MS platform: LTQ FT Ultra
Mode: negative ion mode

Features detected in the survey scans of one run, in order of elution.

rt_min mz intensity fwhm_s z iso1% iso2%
13.66 573.235 4.5e3 174 - - -
13.66 168.989 4.0e3 8 - - -
13.66 578.270 1.7e3 26 - - -
13.69 448.206 2.8e3 169 - - -
13.69 504.233 2.4e3 89 - - -
13.69 717.277 2.3e3 22 - - -
13.69 639.230 2.1e3 32 - - -
13.69 457.209 2.0e3 11 - - -
13.72 619.277 4.3e3 193 - - -
13.72 443.172 3.6e3 99 - - -
13.72 429.192 3.6e3 32 - - -
13.72 580.249 3.1e3 34 - - -
13.72 633.292 2.9e3 109 - - -
13.72 534.243 2.8e3 68 - - -
13.72 552.254 2.7e3 107 - - -
13.72 689.282 2.6e3 101 - - -
13.72 675.303 2.6e3 13 - - -
13.72 550.202 2.5e3 19 - - -
13.72 645.219 2.3e3 15 - - -
13.72 509.276 2.2e3 202 - - -
13.72 705.277 2.2e3 82 - - -
13.72 582.228 2.1e3 21 - - -
13.72 707.293 2.1e3 41 - - -
13.72 667.225 1.9e3 19 - - -
13.72 213.246 1.9e3 61 - - -
13.72 213.255 1.7e3 24 - - -
13.72 601.192 1.7e3 13 - - -
13.75 577.266 6.6e3 148 - - -
13.75 665.223 4.0e3 15 - - -
13.75 520.228 4.0e3 135 - - -
13.75 536.259 3.8e3 21 - - -
13.75 401.161 3.7e3 76 - - -
13.75 682.438 3.4e3 15 - - -
13.75 639.267 2.4e3 34 - - -
13.75 689.246 2.1e3 24 - - -
13.75 603.282 2.1e3 9 - - -
13.75 392.144 2.1e3 15 - - -
13.75 703.298 2.0e3 79 - - -
13.75 562.238 2.0e3 43 - - -
13.75 707.256 1.8e3 39 - - -
